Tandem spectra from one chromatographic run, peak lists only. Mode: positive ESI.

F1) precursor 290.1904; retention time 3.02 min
strong (>30%): 202.108
medium (5-30%): 102.094 123.119 145.051 147.043 162.075 203.113 204.102 245.152 286.196
weak (<5%): 102.077 108.093 113.969 115.039 116.074 128.095 142.129 155.110 165.085 176.085 179.056 183.116 193.148 195.020 201.130 203.939 206.152 215.022 216.025 216.128 227.153 228.125 233.082 283.093 284.186 288.184

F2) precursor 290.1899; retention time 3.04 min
strong (>30%): 145.050 202.108
medium (5-30%): 102.093 123.118 203.106 204.101
weak (<5%): 99.046 101.026 109.102 112.090 115.041 116.117 128.082 133.076 133.105 136.069 143.099 146.046 147.042 162.078 171.013 171.997 176.085 194.142 202.054 205.036 205.124 207.054 215.147 216.136 227.140 228.125 235.122 245.152 284.174 285.171

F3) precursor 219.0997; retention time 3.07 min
strong (>30%): 119.050 147.045
medium (5-30%): 204.104
weak (<5%): 98.974 112.111 141.149 147.011 148.019 148.049 151.028 161.093 194.948 204.067 205.105

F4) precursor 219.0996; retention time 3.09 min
strong (>30%): 119.052 147.046
medium (5-30%): 148.052 204.104 212.957 219.100
weak (<5%): 101.063 102.092 111.048 113.966 120.051 140.142 147.022 160.090 172.947 211.979 214.017

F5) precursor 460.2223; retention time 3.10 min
strong (>30%): 460.218
medium (5-30%): 102.094 103.094 123.119 128.107 138.007 145.054 159.068 184.172 202.112 246.128 259.092 260.149 273.091 275.960 325.058 331.211 354.036
weak (<5%): 231.016 237.108 266.097 273.032 299.206 304.086

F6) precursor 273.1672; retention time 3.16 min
strong (>30%): 273.168
medium (5-30%): 95.092 102.095 123.120 125.059 146.122 202.110 203.121
weak (<5%): 99.047 145.048 153.038 169.007 178.045 228.133 232.169 246.135 248.893 258.164

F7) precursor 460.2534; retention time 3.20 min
strong (>30%): 102.093
medium (5-30%): 103.099 123.120 128.104 145.050 159.068 184.170 460.256
weak (<5%): 95.084 115.040 121.100 122.003 141.116 146.049 160.072 185.115 202.102 228.144 438.530

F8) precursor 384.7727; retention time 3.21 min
strong (>30%): 102.094 202.106
medium (5-30%): 123.116 177.015 184.171 193.145 228.120 234.176 260.130 283.215 284.187 286.195 302.198 303.191 304.201 324.218
weak (<5%): 128.112 157.037 196.073 229.085 270.015 285.181 328.228 365.244 384.770

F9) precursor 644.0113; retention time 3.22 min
strong (>30%): 602.027 644.008
medium (5-30%): 146.060 162.057 183.981 189.069 190.046 204.974 209.967 250.015 266.944 270.974 307.960 373.967 375.961 405.083 435.970 491.950 500.044 502.011 504.009 518.022 536.961 538.008 540.984 541.013 562.006 574.036 582.030 583.008 603.022 619.983 631.316 637.970 639.978 641.003

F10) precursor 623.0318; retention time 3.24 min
strong (>30%): 477.990 540.006 558.017 623.031
medium (5-30%): 287.948 289.945 331.954 351.961 393.971 413.977 415.972 455.987 457.983 475.994 478.987 541.008
weak (<5%): 269.938 290.928 291.938 309.953 311.947 329.957 353.956 373.965 395.968 559.020

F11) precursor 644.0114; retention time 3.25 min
strong (>30%): 602.023 644.009
medium (5-30%): 162.061 268.932 271.945 289.946 303.182 320.174 351.906 518.014 540.009 582.022 603.029 604.027 617.949 619.987 637.979 639.980 641.064
weak (<5%): 169.996 192.065 244.925 248.982 260.145 269.930 291.963 352.025 360.218 390.066 393.974 415.959 420.025 455.991 518.167 519.993 562.011

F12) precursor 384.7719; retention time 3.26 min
strong (>30%): 102.093 202.109
medium (5-30%): 123.118 124.123 125.127 128.100 142.120 157.142 162.072 167.168 184.167 228.123 231.136 234.174 244.154 254.005 266.176 268.060 274.974 284.186 285.181 290.092 290.990 300.100 302.199 303.208 324.213 326.021 332.218 347.194

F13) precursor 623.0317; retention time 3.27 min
strong (>30%): 477.989 540.005 558.016 623.032
medium (5-30%): 289.943 331.954 351.958 353.955 393.970 413.976 415.971 455.988 457.984 475.993 541.009
weak (<5%): 125.993 269.938 287.948 290.928 291.938 329.957 333.949 373.964 391.974 395.966 478.983 559.019

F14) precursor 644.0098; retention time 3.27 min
strong (>30%): 602.020 644.005
medium (5-30%): 144.000 144.101 184.110 184.971 246.130 290.007 294.846 299.129 299.989 313.004 313.094 351.090 351.944 359.113 362.971 367.175 373.965 393.973 407.990 437.984 455.981 518.007 520.002 540.005 541.995 562.039 582.017 603.023 609.229 618.977 619.974 622.043 637.972 641.287

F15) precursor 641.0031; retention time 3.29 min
strong (>30%): 602.025
medium (5-30%): 190.053 582.018 603.026 604.018 631.002
weak (<5%): 126.044 162.058 209.968 228.985 248.980 261.135 291.945 310.990 318.007 336.960 421.024 482.027 497.995 517.944 518.012 521.913 540.007 540.066 541.007 603.351 619.949 636.708 637.978

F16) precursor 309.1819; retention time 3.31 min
strong (>30%): 120.059 202.107 216.122
medium (5-30%): 99.048 102.095 116.107 122.055 123.119 145.052 159.067 203.110 217.127
weak (<5%): 95.089 115.040 121.101 146.057 147.082 148.071 162.074 181.090 184.094 216.093 228.122 233.170 244.154 284.185

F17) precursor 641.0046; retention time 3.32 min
strong (>30%): 602.023
medium (5-30%): 477.991 540.007 582.016 603.020 641.004
weak (<5%): 135.009 166.156 188.006 206.968 213.927 230.158 243.151 248.978 257.112 299.210 310.981 331.996 339.225 354.172 405.164 459.974 494.014 499.979 557.987 562.032 581.368 582.397 583.037 604.004 622.025 639.353

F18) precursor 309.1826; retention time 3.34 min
strong (>30%): 120.059 123.118 202.108 216.124
medium (5-30%): 99.050 102.096 115.043 121.062 122.056 145.051 146.072 159.067 203.108 217.125 228.123
weak (<5%): 98.062 116.107 121.107 126.054 135.089 143.124 160.069 162.078 163.082 166.164 176.087 184.130 186.137 193.138 204.116 227.109 233.171 238.032 246.134 263.078 292.050

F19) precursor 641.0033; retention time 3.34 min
strong (>30%): 602.025
medium (5-30%): 471.116 497.984 518.009 540.006 603.024
weak (<5%): 139.071 200.100 250.026 255.061 416.485 433.056 446.962 454.213 459.980 479.096 581.361 600.149 604.030 618.462 619.948 637.990 639.183

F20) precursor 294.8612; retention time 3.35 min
strong (>30%): 145.051 202.108 216.124
medium (5-30%): 102.093 123.119 126.055 143.095 159.068 162.076 193.142 203.115 217.126 227.140 245.149 284.189 293.126
weak (<5%): 99.045 116.106 124.118 127.058 128.105 144.054 149.062 164.146 169.099 181.044 184.172 206.120 228.121 236.057 237.108 240.165 241.113 246.153 257.040 271.169

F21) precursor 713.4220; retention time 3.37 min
strong (>30%): 216.123 298.201
medium (5-30%): 123.119 166.161 217.127 285.186 499.301 500.304 622.030 713.418
weak (<5%): 102.097 115.038 133.046 162.057 164.922 183.113 188.034 192.018 196.007 202.082 202.115 206.087 242.136 256.162 269.083 299.199 324.210 326.885 328.947 367.251 395.972 472.924 525.315 602.037 608.632 711.397

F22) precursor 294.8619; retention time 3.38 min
strong (>30%): 123.119 145.050 202.108 216.124 293.126
medium (5-30%): 99.043 102.095 115.041 143.096 159.068 162.076 203.107 217.129 227.140 228.124 236.057 237.054 242.141 245.149 284.190
weak (<5%): 101.024 103.099 124.112 136.118 138.096 149.056 160.066 169.090 185.000 185.100 206.120 216.063 246.154 271.083 284.923 285.181

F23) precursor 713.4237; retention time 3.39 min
strong (>30%): 216.125 298.200
medium (5-30%): 123.120 159.069 162.060 202.108 217.127 242.135 285.176 299.204 499.300 500.310 622.023
weak (<5%): 166.161 174.050 174.066 182.078 203.030 237.014 243.139 245.147 255.144 316.088 324.219 347.961 371.120 415.141 440.141 445.901 520.095 520.154 539.336 540.007 630.328 680.992 709.993

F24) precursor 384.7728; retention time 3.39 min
strong (>30%): 102.093 123.119 202.108
medium (5-30%): 128.107 135.083 140.069 159.061 160.036 163.038 168.107 170.075 182.016 184.171 193.136 204.100 216.098 216.121 245.160 258.121 260.163 263.076 282.175 284.186 285.193 286.196 302.193 324.218 331.211 334.733 355.965

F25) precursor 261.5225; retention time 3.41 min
strong (>30%): 116.108 123.117 202.106
medium (5-30%): 102.093 120.061 121.109 122.057 130.118 143.083 145.052 164.109 166.149 169.076 194.993 203.112 207.119 228.124 245.099 246.155 247.174 259.132
weak (<5%): 162.068 169.105 182.978 214.933 243.096 245.142 253.108

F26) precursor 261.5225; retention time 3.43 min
strong (>30%): 102.093 123.120 145.050 202.109
medium (5-30%): 116.110 117.106 120.058 122.059 124.121 128.112 146.044 146.079 167.145 172.995 193.143 215.066 216.076 216.130 228.119 245.150
weak (<5%): 103.041 112.036 139.110 165.114 184.170 203.060 205.069 209.158 240.019

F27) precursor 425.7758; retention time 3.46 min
strong (>30%): 202.109
medium (5-30%): 123.117 145.052 162.016 167.161 169.094 178.062 184.135 203.116 216.126 228.127 273.185 285.186 286.166 297.704 306.989 324.226 326.707 331.212 360.114 366.196 367.256 385.249 424.222
weak (<5%): 148.858 169.001 224.934 230.930 289.078 345.087 346.158 357.013

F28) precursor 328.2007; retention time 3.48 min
strong (>30%): 145.049 202.108
medium (5-30%): 102.088 116.109 123.116 124.122 140.144 146.059 159.068 159.101 162.073 175.040 203.113 216.123 227.136 228.117 243.143 245.152 247.077 255.983 324.223
weak (<5%): 95.050 121.106 128.108 143.094 153.062 158.116 163.136 171.016 189.124 197.123 203.156 215.200 229.117 282.290 325.201

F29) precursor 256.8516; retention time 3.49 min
strong (>30%): 102.094 123.119 145.049 202.108
medium (5-30%): 95.088 101.028 128.109 162.080 203.112 204.109 228.125 255.118
weak (<5%): 103.097 105.101 106.026 124.119 126.091 134.971 134.998 167.074 182.049 193.135 201.018 208.000 218.074 228.099 236.041 245.161 251.916

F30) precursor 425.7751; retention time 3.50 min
strong (>30%): 202.108
medium (5-30%): 123.120 128.108 145.052 184.131 203.106 204.102 217.056 227.133 228.121 229.132 237.134 245.150 247.090 256.124 284.181 285.177 305.100 324.210 325.222 346.142 367.262 385.740 402.236
weak (<5%): 110.096 166.160 177.121 223.032 229.157 253.052 286.831 313.216 372.167 384.909

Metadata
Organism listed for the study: Trachymyrmex septentrionalis
Mass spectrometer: maXis
Method: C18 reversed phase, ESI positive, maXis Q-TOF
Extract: dichloromethane:methanol 2:1
Material: corn flour
Study: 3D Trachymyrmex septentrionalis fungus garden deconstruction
